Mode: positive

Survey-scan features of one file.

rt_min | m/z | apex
17.17 | 837.659 | 2.0e1
17.18 | 637.640 | 5.4e1
17.18 | 595.596 | 5.2e1
17.18 | 385.295 | 3.3e1
17.18 | 102.089 | 2.1e1
17.18 | 921.726 | 1.8e1
17.18 | 136.027 | 1.7e1
17.19 | 691.683 | 3.5e1
17.19 | 707.490 | 3.2e1
17.19 | 845.643 | 3.0e1
17.19 | 526.429 | 2.8e1
17.19 | 739.714 | 1.9e1
17.19 | 577.401 | 1.9e1
17.20 | 603.557 | 4.9e1
17.20 | 710.700 | 3.7e1
17.20 | 767.541 | 3.6e1
17.20 | 512.520 | 3.2e1
17.20 | 505.449 | 2.8e1
17.20 | 555.575 | 2.3e1
17.20 | 519.473 | 2.0e1
17.21 | 670.611 | 4.1e1
17.21 | 526.538 | 3.7e1
17.21 | 429.314 | 3.4e1
17.21 | 487.372 | 3.3e1
17.21 | 706.511 | 3.3e1
17.21 | 752.742 | 3.0e1
17.21 | 273.174 | 2.7e1
17.21 | 102.094 | 2.1e1
17.21 | 695.739 | 1.8e1
17.21 | 485.379 | 1.5e1
17.21 | 158.970 | 1.4e1
17.21 | 105.958 | 1.3e1
17.22 | 735.685 | 2.4e1
17.22 | 653.688 | 2.4e1
17.22 | 545.480 | 1.9e1
17.22 | 960.592 | 1.9e1
17.22 | 466.429 | 1.9e1
17.22 | 575.416 | 1.8e1
17.22 | 147.939 | 1.4e1
17.23 | 665.658 | 4.5e1
17.23 | 146.985 | 4.5e1
17.23 | 734.718 | 3.8e1
17.23 | 653.572 | 3.4e1
17.23 | 669.605 | 3.1e1
17.23 | 569.585 | 3.1e1
17.23 | 124.090 | 1.5e1
17.23 | 702.686 | 5.4e1
17.23 | 601.540 | 4.3e1
17.23 | 687.641 | 4.2e1
17.23 | 357.267 | 3.8e1
17.23 | 443.343 | 3.5e1
17.23 | 421.340 | 3.1e1
17.23 | 520.492 | 2.8e1
17.23 | 541.550 | 2.4e1
17.23 | 764.763 | 1.9e1
17.23 | 518.477 | 1.8e1
17.23 | 720.543 | 1.3e1
17.24 | 419.322 | 5.0e1
17.24 | 441.304 | 4.3e1
17.24 | 615.559 | 4.3e1
17.24 | 681.653 | 4.2e1
17.24 | 684.206 | 2.6e1
17.24 | 473.351 | 2.2e1
17.24 | 517.434 | 2.2e1
17.24 | 543.464 | 1.9e1
17.24 | 226.953 | 1.9e1
17.24 | 464.409 | 1.4e1
17.25 | 651.652 | 5.3e1
17.25 | 577.541 | 5.2e1
17.25 | 586.525 | 4.6e1
17.25 | 413.277 | 3.4e1
17.25 | 401.287 | 3.4e1
17.25 | 655.600 | 3.0e1
17.25 | 508.485 | 3.0e1
17.25 | 762.715 | 2.6e1
17.25 | 557.485 | 2.5e1
17.25 | 544.490 | 2.4e1
17.25 | 558.481 | 2.2e1
17.25 | 327.252 | 1.6e1
17.26 | 635.628 | 5.5e1
17.26 | 666.667 | 5.4e1
17.26 | 643.587 | 4.8e1
17.26 | 629.569 | 4.7e1
17.26 | 534.489 | 4.5e1
17.26 | 589.538 | 4.3e1
17.26 | 526.530 | 4.2e1
17.26 | 539.525 | 3.8e1
17.26 | 487.362 | 3.4e1
17.26 | 597.615 | 3.0e1
17.26 | 719.706 | 2.7e1
17.26 | 265.969 | 2.4e1
17.27 | 548.516 | 5.5e1
17.27 | 553.542 | 5.5e1
17.27 | 631.596 | 5.1e1
17.27 | 565.553 | 4.9e1
17.27 | 524.518 | 4.5e1
17.27 | 641.585 | 3.8e1
17.27 | 658.507 | 2.6e1
17.27 | 438.389 | 2.4e1
17.27 | 530.464 | 2.0e1
17.27 | 540.441 | 1.8e1
17.27 | 452.401 | 1.8e1
17.27 | 414.265 | 1.4e1
17.28 | 536.518 | 5.6e1
17.28 | 628.575 | 4.7e1
17.28 | 704.701 | 4.5e1
17.28 | 696.661 | 4.5e1
17.28 | 570.462 | 3.0e1
17.28 | 511.496 | 2.4e1
17.28 | 103.959 | 2.3e1
17.28 | 733.734 | 2.2e1
17.28 | 771.678 | 2.0e1
17.28 | 424.374 | 2.0e1
17.28 | 746.549 | 2.0e1
17.28 | 514.540 | 1.7e1
17.28 | 691.671 | 3.3e1
17.28 | 575.403 | 2.3e1
17.28 | 519.468 | 2.0e1
17.29 | 551.523 | 5.0e1
17.29 | 597.500 | 2.3e1
17.29 | 786.736 | 2.1e1
17.29 | 906.750 | 2.0e1
17.30 | 642.586 | 4.9e1
17.30 | 525.517 | 2.8e1
17.30 | 528.434 | 2.7e1
17.30 | 265.965 | 2.3e1
17.30 | 778.728 | 2.1e1
17.30 | 495.469 | 2.0e1
17.31 | 637.648 | 4.8e1
17.31 | 522.502 | 4.4e1
17.31 | 684.630 | 4.4e1
17.31 | 712.662 | 3.1e1
17.31 | 691.527 | 3.1e1
17.31 | 558.502 | 2.8e1
17.31 | 705.701 | 2.6e1
17.31 | 543.475 | 1.9e1
17.31 | 467.415 | 1.6e1
17.32 | 670.616 | 5.0e1
17.32 | 628.566 | 4.5e1
17.32 | 689.671 | 4.1e1
17.32 | 445.318 | 3.2e1
17.32 | 519.458 | 2.9e1
17.32 | 313.236 | 2.7e1
17.32 | 526.432 | 2.7e1
17.32 | 492.444 | 2.3e1
17.32 | 761.599 | 2.0e1
17.32 | 571.590 | 1.5e1
17.33 | 510.502 | 4.1e1
17.33 | 559.494 | 3.4e1
17.33 | 413.273 | 3.2e1
17.33 | 921.743 | 1.7e1
17.33 | 484.380 | 1.7e1
17.33 | 341.267 | 1.7e1
17.34 | 708.688 | 5.5e1
17.34 | 102.093 | 2.7e1
17.34 | 612.657 | 2.5e1
17.34 | 766.742 | 2.1e1
17.34 | 593.573 | 4.7e1
17.34 | 707.670 | 4.6e1
17.34 | 627.559 | 3.6e1
17.34 | 725.671 | 2.7e1
17.34 | 541.564 | 1.7e1
17.34 | 493.458 | 1.7e1
17.35 | 657.604 | 4.2e1
17.35 | 691.510 | 2.9e1
17.35 | 570.608 | 2.8e1
17.35 | 786.711 | 2.6e1
17.35 | 112.086 | 2.3e1
17.35 | 900.793 | 1.8e1
17.35 | 569.477 | 1.6e1
17.36 | 574.529 | 4.9e1
17.36 | 537.518 | 3.7e1
17.36 | 697.629 | 3.4e1
17.36 | 738.707 | 3.3e1
17.36 | 701.675 | 2.9e1
17.36 | 509.485 | 2.4e1
17.37 | 587.521 | 4.2e1
17.37 | 629.565 | 4.2e1
17.37 | 534.509 | 4.2e1
17.37 | 571.496 | 3.7e1
17.38 | 588.548 | 5.6e1
17.38 | 661.638 | 5.6e1
17.38 | 524.516 | 5.3e1
17.38 | 549.514 | 4.1e1
17.38 | 547.493 | 3.1e1
17.38 | 570.463 | 2.8e1
17.38 | 478.434 | 2.0e1
17.38 | 500.527 | 1.6e1
17.38 | 105.957 | 1.2e1
17.38 | 149.934 | 1.2e1
17.39 | 551.533 | 4.5e1
17.39 | 708.714 | 4.4e1
17.39 | 572.504 | 3.6e1
17.39 | 406.332 | 3.0e1
17.39 | 767.741 | 1.9e1
17.39 | 135.004 | 1.3e1
17.39 | 536.514 | 5.3e1
17.39 | 700.641 | 4.9e1
17.39 | 581.579 | 4.9e1
17.39 | 526.537 | 4.0e1
17.39 | 520.474 | 3.2e1
17.39 | 816.650 | 2.0e1
17.40 | 693.667 | 5.0e1
17.40 | 563.533 | 4.5e1
17.40 | 641.592 | 4.1e1
17.40 | 512.520 | 4.0e1
17.40 | 413.267 | 3.4e1
17.40 | 313.241 | 3.3e1
17.40 | 597.608 | 3.1e1
17.40 | 497.478 | 2.2e1
17.40 | 504.445 | 1.8e1
17.41 | 548.517 | 4.5e1
17.41 | 526.526 | 4.2e1
17.41 | 545.475 | 3.2e1
17.41 | 525.509 | 2.8e1
17.41 | 782.702 | 2.1e1
17.42 | 535.500 | 3.5e1
17.42 | 693.682 | 3.5e1
17.42 | 547.499 | 2.8e1
17.42 | 544.485 | 2.6e1
17.42 | 419.323 | 2.1e1
17.42 | 366.324 | 1.9e1
17.42 | 457.340 | 1.2e1
17.43 | 560.507 | 5.1e1
17.43 | 742.676 | 3.6e1
17.44 | 401.293 | 4.2e1
17.44 | 763.518 | 3.8e1
17.44 | 721.709 | 2.2e1
17.44 | 335.284 | 1.5e1
17.45 | 665.655 | 5.2e1
17.45 | 586.523 | 3.7e1
17.45 | 821.563 | 2.9e1
17.45 | 532.486 | 2.6e1
17.45 | 713.649 | 2.6e1
17.45 | 737.678 | 2.2e1
17.45 | 516.452 | 1.7e1
17.45 | 555.451 | 1.6e1
17.45 | 464.404 | 1.3e1
17.45 | 673.642 | 4.7e1
17.45 | 643.589 | 4.5e1
17.45 | 710.664 | 4.2e1
17.45 | 865.519 | 3.7e1
17.45 | 726.669 | 3.4e1
17.45 | 906.752 | 2.2e1
17.45 | 543.463 | 2.0e1
17.45 | 136.023 | 1.4e1
17.46 | 629.575 | 5.1e1
17.46 | 641.578 | 4.5e1
17.46 | 673.623 | 4.4e1
17.46 | 708.533 | 3.9e1
17.46 | 599.525 | 3.7e1
17.46 | 560.519 | 3.6e1
17.46 | 570.485 | 2.9e1
17.46 | 533.471 | 2.7e1
17.46 | 396.333 | 1.7e1
17.46 | 500.521 | 1.4e1
17.47 | 730.679 | 5.0e1
17.47 | 597.620 | 3.4e1
17.47 | 559.494 | 3.2e1
17.47 | 742.495 | 1.6e1
17.47 | 571.604 | 1.2e1
17.48 | 670.625 | 4.7e1
17.48 | 522.503 | 3.8e1
17.48 | 535.508 | 3.6e1
17.48 | 445.314 | 3.3e1
17.48 | 611.638 | 3.1e1
17.48 | 758.714 | 2.9e1
17.48 | 738.718 | 2.9e1
17.48 | 429.322 | 2.7e1
17.48 | 489.345 | 2.2e1
17.49 | 591.552 | 5.7e1
17.49 | 536.522 | 5.0e1
17.49 | 573.493 | 3.9e1
17.49 | 687.651 | 3.8e1
17.49 | 357.262 | 3.8e1
17.49 | 521.478 | 2.9e1
17.49 | 273.170 | 2.6e1
17.49 | 598.633 | 2.0e1
17.49 | 527.425 | 1.4e1
17.50 | 705.668 | 3.5e1
17.50 | 371.278 | 2.8e1
17.50 | 509.484 | 2.3e1
17.50 | 654.588 | 4.7e1
17.50 | 565.551 | 4.3e1
17.50 | 708.518 | 3.9e1
17.50 | 587.525 | 3.7e1
17.50 | 487.378 | 3.0e1
17.50 | 498.496 | 2.8e1
17.51 | 637.644 | 5.1e1
17.51 | 652.672 | 4.9e1
17.51 | 589.540 | 4.7e1
17.51 | 563.525 | 4.4e1
17.51 | 736.690 | 4.2e1
17.51 | 683.629 | 4.2e1
17.51 | 507.467 | 3.5e1
17.51 | 583.604 | 3.5e1
17.51 | 749.719 | 2.6e1
17.51 | 493.450 | 1.9e1
17.52 | 677.661 | 5.1e1
17.52 | 577.537 | 4.5e1
17.52 | 357.268 | 4.1e1
17.52 | 669.610 | 4.1e1
17.52 | 599.536 | 3.6e1
17.52 | 547.505 | 3.2e1
17.52 | 520.489 | 2.9e1
17.52 | 518.470 | 2.8e1
17.52 | 664.464 | 2.4e1
17.52 | 513.417 | 2.0e1
17.52 | 484.377 | 1.8e1
17.53 | 672.641 | 5.6e1
17.53 | 675.665 | 4.2e1
17.53 | 587.513 | 3.5e1
17.53 | 748.733 | 3.4e1
17.53 | 749.704 | 2.7e1
17.53 | 778.765 | 2.4e1
17.53 | 694.495 | 2.4e1
17.53 | 541.447 | 1.7e1
17.53 | 147.938 | 1.2e1
17.54 | 575.528 | 4.7e1
17.54 | 670.611 | 4.4e1
17.54 | 508.481 | 3.7e1
17.55 | 553.545 | 5.2e1
17.55 | 628.575 | 4.8e1
17.55 | 714.644 | 4.2e1
17.55 | 711.663 | 3.7e1
17.55 | 528.425 | 2.2e1
17.55 | 719.535 | 2.0e1
17.55 | 765.744 | 2.0e1
17.55 | 501.405 | 1.7e1
17.56 | 657.603 | 5.5e1
17.56 | 614.550 | 5.1e1
17.56 | 665.675 | 4.7e1
17.56 | 640.575 | 4.3e1
17.56 | 685.441 | 2.5e1
17.56 | 529.439 | 1.8e1
17.56 | 542.570 | 1.7e1
17.56 | 702.676 | 5.2e1
17.56 | 401.292 | 3.5e1
17.56 | 697.632 | 3.5e1
17.56 | 520.477 | 2.9e1
17.56 | 558.501 | 2.6e1
17.56 | 788.739 | 2.0e1
17.57 | 688.660 | 5.6e1
17.57 | 128.145 | 3.8e1
17.57 | 443.332 | 2.9e1
17.57 | 413.270 | 2.7e1
17.57 | 517.448 | 2.6e1
17.57 | 740.671 | 2.5e1
17.57 | 509.473 | 2.3e1
17.57 | 497.485 | 2.1e1
17.57 | 780.738 | 1.9e1
17.57 | 170.102 | 1.2e1
17.58 | 102.130 | 4.9e1
17.58 | 313.241 | 3.3e1
17.58 | 525.511 | 2.7e1
17.58 | 112.087 | 2.3e1
17.58 | 494.467 | 2.1e1
17.58 | 625.523 | 1.4e1
17.59 | 649.644 | 5.2e1
17.59 | 663.647 | 4.9e1
17.59 | 675.652 | 4.7e1
17.59 | 627.561 | 3.9e1
17.59 | 572.517 | 3.0e1
17.59 | 273.174 | 2.8e1
17.59 | 541.552 | 2.7e1
17.59 | 727.662 | 2.4e1
17.59 | 583.592 | 2.4e1
17.59 | 528.553 | 1.7e1
17.59 | 124.093 | 1.7e1
17.60 | 589.542 | 4.5e1
17.60 | 600.539 | 4.2e1
17.60 | 473.340 | 3.1e1
17.60 | 129.988 | 3.0e1
17.60 | 765.549 | 2.8e1
17.60 | 147.987 | 1.8e1
17.60 | 401.948 | 1.7e1
17.61 | 536.519 | 5.2e1
17.61 | 700.655 | 5.2e1
17.61 | 557.478 | 2.5e1
17.61 | 402.296 | 1.5e1
17.61 | 718.694 | 5.1e1
17.61 | 663.659 | 5.0e1
17.61 | 576.542 | 5.0e1
17.61 | 724.684 | 3.8e1
17.61 | 430.920 | 3.5e1
17.61 | 921.725 | 2.9e1
17.61 | 691.498 | 2.1e1
17.61 | 141.141 | 1.5e1
17.62 | 613.542 | 3.7e1
17.62 | 533.365 | 2.2e1
17.63 | 673.630 | 5.5e1
17.63 | 581.582 | 5.3e1
17.63 | 710.681 | 5.2e1
17.63 | 684.639 | 5.0e1
17.63 | 657.589 | 4.4e1
17.63 | 735.680 | 2.6e1
17.63 | 469.924 | 1.9e1
17.64 | 158.969 | 4.7e1
17.64 | 522.499 | 4.4e1
17.64 | 905.769 | 4.2e1
